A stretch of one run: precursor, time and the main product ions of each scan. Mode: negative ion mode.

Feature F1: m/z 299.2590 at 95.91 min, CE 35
mid (5-25%): [127.0420	155.0316	169.1409	254.3049]
high (25-60%): [282.2819]
top (>60%): [253.2889	281.2820]

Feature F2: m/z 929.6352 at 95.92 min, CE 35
mid (5-25%): [357.3586	606.5449	780.8808	800.4816	894.3426	911.8955]
high (25-60%): [409.3526	484.4423	626.6810	848.1736]
top (>60%): [578.2709	838.2383	878.2679	880.4947]

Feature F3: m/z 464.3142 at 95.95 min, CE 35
high (25-60%): [404.3619]
top (>60%): [403.3650]

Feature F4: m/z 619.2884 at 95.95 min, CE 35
low (<5%): [223.0002	321.2646]
mid (5-25%): [241.9460	259.1534	260.2848	305.2393	316.1659	317.2299	439.2015	441.1968]
high (25-60%): [241.0518	303.2627	315.0482	440.2105]
top (>60%): [304.2728]

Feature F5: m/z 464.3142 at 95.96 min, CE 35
mid (5-25%): [448.7682]
high (25-60%): [449.4662]
top (>60%): [404.4191	405.4266]

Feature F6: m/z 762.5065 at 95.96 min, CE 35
low (<5%): [259.1688	295.3524	415.3342	431.1005	439.3422	458.4454	464.5080	540.7239	556.2339	712.6423	727.6899]
mid (5-25%): [476.4363	500.3938	642.3245	718.5594	746.9288]
top (>60%): [279.2076	303.2815]

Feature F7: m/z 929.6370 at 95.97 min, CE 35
mid (5-25%): [582.3615	702.5518	850.5508	886.2670]
high (25-60%): [325.3445	409.1393	491.4594	619.0616	677.7590	842.4158	870.3374	894.5029	898.6475]
top (>60%): [419.3462	464.3257	911.8638]

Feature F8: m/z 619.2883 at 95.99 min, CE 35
low (<5%): [259.1512	357.1944]
mid (5-25%): [223.0463	242.0775	243.1167	260.2968	305.3585	316.0395	317.0907	439.2757	441.2611]
high (25-60%): [241.0621	303.3141	315.0969	440.2678]
top (>60%): [304.2995]

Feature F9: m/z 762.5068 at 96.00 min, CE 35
low (<5%): [295.3233	432.2521	486.6715	649.0194	658.5141	678.7753	694.3803	718.7864	726.8564]
mid (5-25%): [386.9696	431.4302	458.4158	476.3887	489.3060	500.3855	716.0935	744.7995]
top (>60%): [303.3058]

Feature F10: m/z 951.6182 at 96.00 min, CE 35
mid (5-25%): [403.3561]
top (>60%): [464.3970]

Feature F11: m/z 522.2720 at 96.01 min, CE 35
low (<5%): [461.1977	486.0849	503.5740]
mid (5-25%): [462.4608	468.4084]
top (>60%): [464.4327]

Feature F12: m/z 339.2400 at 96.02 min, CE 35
low (<5%): [311.3080]
mid (5-25%): [183.0462	271.2946	295.2277	323.3225]
top (>60%): [321.2819]

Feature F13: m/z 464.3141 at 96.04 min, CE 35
low (<5%): [404.4076]
top (>60%): [403.3564]

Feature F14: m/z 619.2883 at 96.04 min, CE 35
mid (5-25%): [241.0754]
high (25-60%): [315.1399	439.2414]
top (>60%): [303.3107]

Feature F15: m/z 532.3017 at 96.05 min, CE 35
mid (5-25%): [496.1630]
top (>60%): [464.4064]

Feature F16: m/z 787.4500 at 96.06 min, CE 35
low (<5%): [751.5750	769.2684]
mid (5-25%): [403.4903	454.3534	455.3976	465.4836	748.5003	749.5738	750.5358]
high (25-60%): [457.2369	464.3948]
top (>60%): [456.2266]

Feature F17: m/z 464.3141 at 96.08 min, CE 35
low (<5%): [404.3894	421.3441]
top (>60%): [403.3820]

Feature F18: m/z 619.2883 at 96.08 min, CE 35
high (25-60%): [241.0340	315.1238	439.2375]
top (>60%): [303.2882]

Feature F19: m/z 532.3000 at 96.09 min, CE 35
mid (5-25%): [496.3549]
top (>60%): [464.4897]

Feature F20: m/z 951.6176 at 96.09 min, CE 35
mid (5-25%): [403.4813]
top (>60%): [464.4808]

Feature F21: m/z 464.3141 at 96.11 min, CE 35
low (<5%): [421.2651]
mid (5-25%): [404.4395]
top (>60%): [403.3260]

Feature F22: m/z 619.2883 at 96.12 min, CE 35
low (<5%): [223.0655]
mid (5-25%): [241.0092	259.3140]
high (25-60%): [315.1663	439.3355]
top (>60%): [303.2877]

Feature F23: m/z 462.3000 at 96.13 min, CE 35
low (<5%): [208.9934	424.1479]
mid (5-25%): [140.0300	265.2878	419.3492	426.3038	444.7593	447.2846]
top (>60%): [196.0050	401.3701]

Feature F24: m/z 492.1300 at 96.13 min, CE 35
mid (5-25%): [295.2744]
high (25-60%): [454.2390	455.3287]
top (>60%): [456.2097]

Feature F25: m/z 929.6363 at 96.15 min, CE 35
mid (5-25%): [619.2866	845.4564	884.9371]
high (25-60%): [598.5352	607.9582	803.4980	814.6868	893.5531	912.0900]
top (>60%): [464.3637	849.3936	885.6102]

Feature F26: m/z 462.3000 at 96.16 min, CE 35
low (<5%): [140.0744	152.8322	209.0010	424.3537	426.2101]
mid (5-25%): [445.4367]
high (25-60%): [447.3039]
top (>60%): [196.0382	401.3879]

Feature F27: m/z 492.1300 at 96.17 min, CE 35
mid (5-25%): [455.3366]
high (25-60%): [454.1604]
top (>60%): [456.2409]

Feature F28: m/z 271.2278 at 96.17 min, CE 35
low (<5%): [157.0690	197.2011	236.0200	237.1303	256.0860]
mid (5-25%): [108.8863	141.1595	191.2275	204.9346	235.0447	239.2061	244.0856	255.2940]
high (25-60%): [213.0738	225.2267]
top (>60%): [227.1785]

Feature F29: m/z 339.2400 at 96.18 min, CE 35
low (<5%): [183.0675]
mid (5-25%): [323.2437]
top (>60%): [321.2728]

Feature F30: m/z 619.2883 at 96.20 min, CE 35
low (<5%): [222.9967	316.1877	333.2123]
mid (5-25%): [259.2933	304.2875	440.3145]
high (25-60%): [241.1240	315.1108	439.2455]
top (>60%): [303.2735]

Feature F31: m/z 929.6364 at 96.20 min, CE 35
low (<5%): [403.1977	549.3138	867.3877]
mid (5-25%): [358.2463	557.5784	603.4031	629.0300	630.6046	656.5123	689.6078	725.4302	827.5457	831.8986	842.5175	875.3842	885.6637]
top (>60%): [464.3815]

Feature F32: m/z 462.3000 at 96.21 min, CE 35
low (<5%): [140.0463	209.0542	424.2767	426.2697]
mid (5-25%): [419.3822	445.3661	447.3619]
top (>60%): [196.0436	401.4074]

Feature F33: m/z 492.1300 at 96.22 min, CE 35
low (<5%): [473.2551]
high (25-60%): [454.1630	455.2617]
top (>60%): [456.3213]

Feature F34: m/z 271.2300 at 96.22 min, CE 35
low (<5%): [153.1626	193.1676	243.1664]
mid (5-25%): [181.0350	204.9314	208.9890	211.0377	220.9628	229.1879	233.0770	251.2230	255.2569	257.0669]
high (25-60%): [227.1620	235.2233]
top (>60%): [225.2621	253.2263]

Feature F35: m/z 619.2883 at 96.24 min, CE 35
low (<5%): [223.0748	316.1039]
mid (5-25%): [259.2527	304.2812	440.1780]
high (25-60%): [241.1003	315.1566	439.2327]
top (>60%): [303.3032]

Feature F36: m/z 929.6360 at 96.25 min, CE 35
low (<5%): [725.4193	853.6696	863.8259]
mid (5-25%): [403.2950	442.5331	465.4084	487.8466	533.4540	629.3726	803.8557	832.1240	883.2675	884.2067	885.3727	886.3458	912.0085]
top (>60%): [464.3787]

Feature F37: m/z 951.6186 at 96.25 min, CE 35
low (<5%): [835.5303]
mid (5-25%): [403.4498]
top (>60%): [464.3956]

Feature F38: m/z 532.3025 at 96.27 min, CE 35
mid (5-25%): [496.3394]
top (>60%): [464.4893]

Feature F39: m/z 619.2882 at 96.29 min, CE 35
low (<5%): [223.0545	316.1286]
mid (5-25%): [259.3005	304.3488	440.2812]
high (25-60%): [241.0700	315.1703	439.2739]
top (>60%): [303.3067]

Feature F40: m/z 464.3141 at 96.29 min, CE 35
low (<5%): [139.9642	421.3663]
high (25-60%): [404.3721]
top (>60%): [403.3535]

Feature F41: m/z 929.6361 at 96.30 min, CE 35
mid (5-25%): [369.1479	476.8865	524.3932	592.3880	647.5765	657.1537	737.7808	862.2658	894.4597	898.2585	912.6879]
high (25-60%): [828.3392	884.9200	912.0823	915.0383]
top (>60%): [464.6950]

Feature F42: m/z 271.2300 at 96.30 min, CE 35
low (<5%): [153.1663	212.7868	229.0072]
mid (5-25%): [168.9148	193.1520	255.3089]
high (25-60%): [225.2638	227.0905]
top (>60%): [253.1799]

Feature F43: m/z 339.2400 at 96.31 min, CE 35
low (<5%): [311.3699]
mid (5-25%): [182.9362	271.2781	323.1650]
top (>60%): [321.3442]

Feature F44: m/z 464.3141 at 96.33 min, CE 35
low (<5%): [139.9640	405.3676	421.3106	422.3432]
top (>60%): [403.3970	404.3860]

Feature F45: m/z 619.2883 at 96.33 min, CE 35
low (<5%): [223.0840	243.0659]
mid (5-25%): [242.0258	259.2280	260.2440	305.3635	316.1366	317.1804	439.2780	441.4012]
high (25-60%): [241.0584	303.3345	315.0892	440.2765]
top (>60%): [304.2818]

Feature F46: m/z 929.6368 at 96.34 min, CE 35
mid (5-25%): [464.5009	852.6823	894.7733	898.1965]
high (25-60%): [561.8716	619.8279	768.3570	804.2654	912.0424]
top (>60%): [679.3615	683.7462	830.9350]

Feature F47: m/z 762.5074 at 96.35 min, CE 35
low (<5%): [461.8892	550.3051	616.7031	684.4122	724.3322	744.5806]
mid (5-25%): [259.2705	267.2634	295.2407	419.7189	482.2883	500.3737	716.4454	743.5105]
high (25-60%): [476.4730]
top (>60%): [279.2644	303.3094]

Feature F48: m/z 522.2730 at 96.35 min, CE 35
low (<5%): [461.3463	486.1990]
mid (5-25%): [462.4202]
top (>60%): [464.4689]

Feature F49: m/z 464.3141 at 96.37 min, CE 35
low (<5%): [139.9783]
high (25-60%): [404.3496]
top (>60%): [403.3413]

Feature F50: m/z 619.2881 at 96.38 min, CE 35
low (<5%): [223.0290	285.2640	333.0787	585.2790]
mid (5-25%): [242.0578	243.1555	259.3014	260.2767	305.3223	316.1706	439.2591	441.2697]
high (25-60%): [240.9895	303.2242	315.1260]
top (>60%): [304.2513	440.2611]

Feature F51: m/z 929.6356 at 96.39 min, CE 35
mid (5-25%): [403.4543	540.1614	589.4444	650.2599	716.8256	771.2643	868.7726	880.6491	882.1880	896.5009]
high (25-60%): [466.8183	579.2036	619.6968	802.5594	870.4765	912.2137]
top (>60%): [464.3351	608.5529	856.2890	884.7933]

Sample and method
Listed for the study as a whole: food metagenome, blank sample
Instrument: LTQ-FT (Thermo Fisher Scientific)
Sample: organism: food metagenome; food: Pork sausage Vienna
Title: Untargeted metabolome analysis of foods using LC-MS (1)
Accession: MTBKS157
